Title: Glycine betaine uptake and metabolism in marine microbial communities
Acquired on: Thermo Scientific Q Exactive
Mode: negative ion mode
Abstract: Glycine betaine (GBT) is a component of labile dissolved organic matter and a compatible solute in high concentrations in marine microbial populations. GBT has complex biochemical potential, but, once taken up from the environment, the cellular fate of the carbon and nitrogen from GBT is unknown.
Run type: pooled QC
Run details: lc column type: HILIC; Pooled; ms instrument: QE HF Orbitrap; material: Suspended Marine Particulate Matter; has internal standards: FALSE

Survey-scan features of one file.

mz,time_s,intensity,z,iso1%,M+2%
96.0080,184,9.3e4,-,-,-
60.8696,185,5.8e5,-,-,-
137.0347,185,8.8e4,-,-,-
140.0094,186,1.0e5,-,-,-
171.0667,187,5.6e5,-,-,-
92.0243,187,5.2e5,-,-,-
118.0401,187,4.6e5,-,-,-
157.0512,187,4.5e5,-,-,-
134.0350,187,3.9e5,-,-,-
110.0348,187,2.6e5,-,-,-
138.0663,187,2.2e5,-,-,-
228.0338,188,2.1e5,-,-,-
146.9652,188,1.4e5,-,-,-
117.0183,190,1.0e5,-,-,-
194.9054,193,1.5e5,-,-,-
100.0393,193,1.4e5,-,-,-
140.0094,193,9.6e4,-,-,-
92.0494,194,1.7e5,-,-,-
133.9907,195,2.0e5,-,-,-
228.0305,198,2.3e5,-,-,-
560.8757,199,8.5e4,-,-,-
115.0390,200,1.3e5,-,-,-
61.0170,201,2.6e5,-,-,-
154.0866,201,1.4e5,-,-,-
213.0117,202,1.5e5,-,-,-
141.0006,202,1.2e5,-,-,-
76.9688,203,1.7e5,-,-,-
134.8937,203,1.3e5,-,-,-
157.0117,203,1.1e5,-,-,-
61.0270,204,3.4e5,-,-,-
125.0346,205,2.4e5,-,-,-
112.9981,205,1.7e5,-,-,-
118.9259,206,9.4e4,-,-,-
130.0632,207,2.7e5,-,-,-
60.9793,208,3.2e5,-,-,-
199.1700,208,3.0e5,-,-,-
154.0866,208,9.9e4,-,-,-
191.0348,208,9.1e4,-,-,-
92.0242,210,6.1e5,-,-,-
68.0130,210,5.4e5,-,-,-
82.0287,210,5.1e5,-,-,-
123.0554,210,5.0e5,-,-,-
136.0507,210,4.9e5,-,-,-
105.0447,210,4.5e5,-,-,-
157.0512,210,4.3e5,-,-,-
111.0553,210,4.2e5,-,-,-
131.0354,210,4.1e5,-,-,-
159.0668,210,4.0e5,-,-,-
133.0510,210,3.7e5,-,-,-
121.0510,210,3.5e5,-,-,-
110.0349,210,3.4e5,-,-,-
171.0668,210,3.3e5,-,-,-
186.0780,210,3.1e5,-,-,-
148.0508,210,3.0e5,-,-,-
189.0774,210,2.2e5,-,-,-
175.0619,210,2.1e5,-,-,-
146.0238,210,9.6e4,-,-,-
134.8937,210,9.1e4,-,-,-
336.3277,211,1.3e5,-,-,-
60.9668,212,3.5e5,-,-,-
61.0169,212,2.3e5,-,-,-
80.9156,212,1.3e5,-,-,-
228.0254,213,1.9e5,-,-,-
102.0549,214,9.0e4,-,-,-
141.0005,215,1.3e5,-,-,-
92.0494,216,1.6e5,-,-,-
239.1401,216,1.2e5,-,-,-
162.9593,217,3.0e5,-,-,-
61.9982,218,1.9e5,-,-,-
311.1692,218,1.3e5,-,-,-
157.0862,219,1.2e5,-,-,-
138.0188,221,1.4e5,-,-,-
166.9568,221,1.0e5,-,-,-
213.0119,222,1.3e5,-,-,-
61.0268,225,3.5e5,-,-,-
60.9577,225,1.9e5,-,-,-
82.0287,226,4.0e5,-,-,-
124.0506,226,2.1e5,-,-,-
294.9038,226,1.2e5,-,-,-
92.0242,227,6.4e5,-,-,-
105.0447,227,6.0e5,-,-,-
133.0510,227,5.9e5,-,-,-
136.0507,227,5.8e5,-,-,-
163.0618,227,5.7e5,-,-,-
131.0354,227,5.6e5,-,-,-
150.0665,227,5.6e5,-,-,-
157.0511,227,5.0e5,-,-,-
123.0554,227,4.7e5,-,-,-
159.0668,227,4.7e5,-,-,-
148.0508,227,4.7e5,-,-,-
134.0351,227,4.3e5,-,-,-
118.0400,227,4.3e5,-,-,-
81.0446,227,3.8e5,-,-,-
186.0779,227,3.8e5,-,-,-
175.0620,227,3.8e5,-,-,-
110.0348,227,3.5e5,-,-,-
198.0782,227,2.7e5,-,-,-
189.0775,227,2.5e5,-,-,-
99.0188,227,2.5e5,-,-,-
144.0558,227,2.3e5,-,-,-
96.9589,227,9.4e4,-,-,-
110.9747,228,6.0e5,-,-,-
171.1020,228,1.2e5,-,-,-
84.9500,229,3.8e5,-,-,-
146.0238,229,1.2e5,-,-,-
96.9687,231,1.1e5,-,-,-
167.9311,231,9.6e4,-,-,-
560.8763,235,1.5e5,-,-,-
87.0440,236,3.5e5,-,-,-
154.0865,236,1.3e5,-,-,-
112.9846,236,8.8e4,-,-,-
145.0511,237,6.0e5,-,-,-
65.0134,237,4.6e5,-,-,-
137.0347,237,3.3e5,-,-,-
162.0666,237,1.9e5,-,-,-
246.9300,237,1.4e5,-,-,-
92.0494,237,1.3e5,-,-,-
87.0076,238,1.1e5,-,-,-
186.0064,240,3.4e5,-,-,-
122.9665,240,1.9e5,-,-,-
117.0183,240,9.2e4,-,-,-
227.2016,241,1.4e5,-,-,-
325.1848,241,1.1e5,-,-,-
213.0118,243,2.1e5,-,-,-
76.9688,243,2.1e5,-,-,-
93.0447,243,1.8e5,-,-,-
336.3275,244,1.2e5,-,-,-
107.0433,245,1.6e5,-,-,-
105.9348,245,1.1e5,-,-,-
102.0549,245,1.0e5,-,-,-
194.9054,246,1.7e5,-,-,-
105.0446,247,1.6e5,-,-,-
228.0234,249,2.1e5,-,-,-
99.9247,252,1.3e5,-,-,-
60.9566,254,3.5e5,-,-,-
311.1693,256,1.7e5,-,-,-
111.0189,256,1.3e5,-,-,-
60.9474,257,3.9e5,-,-,-
325.1848,257,9.1e4,-,-,-
246.9300,258,1.5e5,-,-,-
112.9982,259,1.7e5,-,-,-
92.0495,259,1.7e5,-,-,-
228.0192,260,2.1e5,-,-,-
154.0866,260,1.0e5,-,-,-
146.0239,261,1.3e5,-,-,-
186.1133,261,1.3e5,-,-,-
103.0390,261,1.1e5,-,-,-
60.9668,262,3.4e5,-,-,-
61.9985,262,2.4e5,-,-,-
173.0820,263,8.6e4,-,-,-
120.0556,264,3.0e5,-,-,-
121.0509,264,3.0e5,-,-,-
130.0400,264,2.4e5,-,-,-
131.0354,264,2.3e5,-,-,-
61.0052,264,1.5e5,-,-,-
95.0240,264,1.4e5,-,-,-
175.0618,264,1.2e5,-,-,-
129.0911,264,1.2e5,-,-,-
166.9566,264,1.1e5,-,-,-
94.0287,265,1.1e5,-,-,-
138.0188,266,1.4e5,-,-,-
91.0290,268,6.7e5,-,-,-
92.0242,268,6.4e5,-,-,-
145.0510,268,5.5e5,-,-,-
111.0553,268,4.1e5,-,-,-
136.0506,268,3.3e5,-,-,-
163.0616,268,3.0e5,-,-,-
150.0665,268,2.9e5,-,-,-
186.0779,268,2.8e5,-,-,-
159.0668,268,2.7e5,-,-,-
171.0667,268,2.6e5,-,-,-
133.0510,268,2.5e5,-,-,-
138.0663,268,2.3e5,-,-,-
110.0349,268,2.3e5,-,-,-
118.0400,268,2.2e5,-,-,-
162.0665,268,2.1e5,-,-,-
134.0713,268,1.8e5,-,-,-
122.0349,268,1.7e5,-,-,-
147.0667,268,1.5e5,-,-,-
108.0556,268,1.1e5,-,-,-
65.0133,269,5.0e5,-,-,-
112.9845,269,8.8e4,-,-,-
100.0393,271,8.6e4,-,-,-
186.9052,272,2.0e5,-,-,-
336.3277,272,1.6e5,-,-,-
61.0170,272,3.3e5,-,-,-
115.0390,273,2.9e5,-,-,-
161.9129,273,2.2e5,-,-,-
401.8991,273,1.7e5,-,-,-
250.8919,275,2.8e5,-,-,-
116.9334,276,4.4e5,-,-,-
63.9913,276,3.4e5,-,-,-
316.9214,276,1.5e5,-,-,-
154.0866,276,1.4e5,-,-,-
227.2016,276,1.3e5,-,-,-
248.8938,277,4.5e5,-,-,-
61.9912,277,3.3e5,-,-,-
87.0076,277,1.5e5,-,-,-
61.0095,277,1.3e5,-,-,-
228.0217,278,2.0e5,-,-,-
231.9435,278,1.4e5,-,-,-
211.9523,278,1.3e5,-,-,-
225.9265,278,1.0e5,-,-,-
111.0553,278,9.9e4,-,-,-
60.9567,280,3.0e5,-,-,-
141.0006,280,1.1e5,-,-,-
61.9982,283,2.2e5,-,-,-
336.3276,286,1.0e5,-,-,-
96.9590,287,1.3e5,-,-,-
120.0557,291,4.7e5,-,-,-
105.0447,291,3.8e5,-,-,-
134.0351,291,3.3e5,-,-,-
171.0669,291,3.3e5,-,-,-
121.0509,291,3.2e5,-,-,-
159.0670,291,3.0e5,-,-,-
157.0513,291,3.0e5,-,-,-
186.0781,291,2.9e5,-,-,-
131.0354,291,2.9e5,-,-,-
110.0349,291,2.8e5,-,-,-
130.0401,291,2.8e5,-,-,-
118.0401,291,2.7e5,-,-,-
95.0240,291,2.2e5,-,-,-
125.0346,291,1.1e5,-,-,-
357.0619,293,1.0e5,-,-,-
114.9351,294,6.4e5,-,-,-
65.0134,294,6.1e5,-,-,-
82.0287,294,5.3e5,-,-,-
68.0130,294,4.8e5,-,-,-
111.0553,294,4.1e5,-,-,-
136.0507,294,4.0e5,-,-,-
107.0433,294,3.6e5,-,-,-
81.0446,294,3.5e5,-,-,-
150.0664,294,3.4e5,-,-,-
163.0616,294,3.3e5,-,-,-
114.0186,294,3.2e5,-,-,-
124.0507,294,3.1e5,-,-,-
148.0508,294,3.1e5,-,-,-
107.0240,294,2.7e5,-,-,-
99.0189,294,2.2e5,-,-,-
92.0494,296,1.4e5,-,-,-
61.0170,298,1.8e5,-,-,-
61.9981,300,2.2e5,-,-,-
140.9646,300,9.5e4,-,-,-
60.9733,302,1.5e5,-,-,-
239.1398,302,1.3e5,-,-,-
294.9035,303,1.1e5,-,-,-
73.0283,303,3.4e5,-,-,-
171.0669,303,2.0e5,-,-,-
112.9982,303,1.4e5,-,-,-
107.0239,303,1.1e5,-,-,-
186.0780,303,9.6e4,-,-,-
61.0032,305,3.3e5,-,-,-
145.0511,305,3.2e5,-,-,-
157.0512,305,2.1e5,-,-,-
148.0507,305,2.1e5,-,-,-
159.0668,305,2.0e5,-,-,-
121.0509,305,2.0e5,-,-,-
107.0433,305,1.6e5,-,-,-
118.0401,305,1.4e5,-,-,-
131.0354,305,1.3e5,-,-,-
96.0080,305,9.0e4,-,-,-
61.0055,306,2.1e5,-,-,-
336.3276,307,1.2e5,-,-,-
111.0189,307,1.1e5,-,-,-
228.9318,308,2.6e5,-,-,-
111.0553,308,1.5e5,-,-,-
80.0106,308,1.4e5,-,-,-
560.8758,308,1.4e5,-,-,-
228.0154,309,2.3e5,-,-,-
188.9389,310,2.5e5,-,-,-
246.9301,310,1.2e5,-,-,-
84.0079,311,2.4e5,-,-,-
60.9572,311,2.1e5,-,-,-
325.1846,311,1.5e5,-,-,-
138.0188,311,1.3e5,-,-,-
129.0911,311,1.2e5,-,-,-
61.0270,312,2.8e5,-,-,-
150.0665,312,2.1e5,-,-,-
210.0592,314,2.1e5,-,-,-
99.0189,314,1.4e5,-,-,-
180.9575,314,1.2e5,-,-,-
122.9665,315,1.9e5,-,-,-
311.1691,315,1.5e5,-,-,-
281.2489,315,1.4e5,-,-,-
105.9348,315,1.4e5,-,-,-
162.9593,316,2.4e5,-,-,-
137.9396,316,1.7e5,-,-,-
125.8990,316,8.3e4,-,-,-
135.9442,317,3.4e5,-,-,-
92.0495,318,1.1e5,-,-,-
145.0510,319,5.0e5,-,-,-
123.0553,319,3.7e5,-,-,-
134.0351,319,3.1e5,-,-,-
148.0508,319,2.9e5,-,-,-
136.0506,319,2.8e5,-,-,-
157.0513,319,2.8e5,-,-,-
130.0401,319,2.7e5,-,-,-
178.0805,319,2.2e5,-,-,-
117.9276,319,2.1e5,-,-,-
135.0966,319,1.0e5,-,-,-
80.9156,319,8.8e4,-,-,-
261.0965,320,3.3e5,-,-,-
114.0186,320,1.4e5,-,-,-
256.2365,321,2.7e5,-,-,-
180.0935,322,3.8e5,-,-,-
61.0173,322,2.5e5,-,-,-
199.0365,322,1.5e5,-,-,-
95.9790,322,1.1e5,-,-,-
131.0703,322,8.8e4,-,-,-
94.0287,323,1.9e5,-,-,-
91.0290,324,5.6e5,-,-,-
112.9982,324,1.2e5,-,-,-
61.0359,325,3.4e5,-,-,-
60.9566,326,3.6e5,-,-,-
92.0495,326,1.3e5,-,-,-
80.9156,327,1.1e5,-,-,-
60.9669,328,4.0e5,-,-,-
137.0437,328,3.3e5,-,-,-
193.0502,328,1.8e5,-,-,-
154.0866,328,1.3e5,-,-,-
61.0044,329,3.7e5,-,-,-
61.0167,329,3.4e5,-,-,-
60.9570,330,2.2e5,-,-,-
96.9756,330,1.0e5,-,-,-
99.9247,330,8.3e4,-,-,-
146.0239,332,1.3e5,-,-,-
115.0391,332,1.1e5,-,-,-
135.0434,332,9.6e4,-,-,-
199.0366,332,1.4e5,-,-,-
560.8764,333,1.5e5,-,-,-
81.0446,335,1.9e5,-,-,-
105.9348,335,1.3e5,-,-,-
121.0509,336,3.6e5,-,-,-
131.0354,336,2.9e5,-,-,-
118.0400,336,2.7e5,-,-,-
146.0714,336,1.6e5,-,-,-
61.0165,337,3.8e5,-,-,-
61.0174,338,2.9e5,-,-,-
214.0806,340,2.1e5,-,-,-
194.9054,340,1.5e5,-,-,-
95.9791,341,1.5e5,-,-,-
107.0241,341,1.4e5,-,-,-
114.9352,343,6.5e5,-,-,-
61.9983,343,2.0e5,-,-,-
146.9652,343,9.9e4,-,-,-
240.9377,344,1.3e5,-,-,-
60.8697,346,6.6e5,-,-,-
91.0291,346,5.5e5,-,-,-
145.0511,346,4.7e5,-,-,-
130.0401,346,3.7e5,-,-,-
148.0508,346,3.2e5,-,-,-
171.0668,346,2.9e5,-,-,-
159.0668,346,1.8e5,-,-,-
92.0495,346,1.6e5,-,-,-
61.0274,348,2.6e5,-,-,-
105.9349,348,1.1e5,-,-,-
60.9784,349,2.0e5,-,-,-
79.9562,349,1.7e5,-,-,-
239.1401,350,1.4e5,-,-,-
138.0188,350,1.3e5,-,-,-
172.0067,351,3.5e5,-,-,-
284.2680,352,2.8e5,-,-,-
61.0040,353,5.8e5,-,-,-
112.9982,353,1.2e5,-,-,-
228.0137,354,1.6e5,-,-,-
171.0669,357,6.0e5,-,-,-
130.0401,357,6.0e5,-,-,-
120.0557,357,5.9e5,-,-,-
121.0510,357,5.8e5,-,-,-
82.0286,357,5.8e5,-,-,-
163.0618,357,5.8e5,-,-,-
136.0507,357,5.7e5,-,-,-
133.0510,357,5.7e5,-,-,-
105.0447,357,5.5e5,-,-,-
68.0130,357,5.5e5,-,-,-
148.0507,357,5.4e5,-,-,-
134.0351,357,5.3e5,-,-,-
123.0554,357,5.2e5,-,-,-
147.0668,357,5.0e5,-,-,-
65.9972,357,4.7e5,-,-,-
110.0349,357,4.7e5,-,-,-
131.0354,357,4.7e5,-,-,-
111.0553,357,4.6e5,-,-,-
118.0400,357,4.6e5,-,-,-
150.0665,357,4.5e5,-,-,-
159.0669,357,4.4e5,-,-,-
138.0664,357,4.3e5,-,-,-
157.0512,357,4.2e5,-,-,-
186.0780,357,4.2e5,-,-,-
81.0446,357,4.1e5,-,-,-
175.0620,357,3.5e5,-,-,-
124.0506,357,3.4e5,-,-,-
122.0349,357,3.4e5,-,-,-
96.0556,357,3.0e5,-,-,-
95.0240,357,2.8e5,-,-,-
149.0461,357,2.3e5,-,-,-
134.0715,357,2.2e5,-,-,-
173.0827,357,2.1e5,-,-,-
111.0189,357,2.1e5,-,-,-
108.0192,357,2.1e5,-,-,-
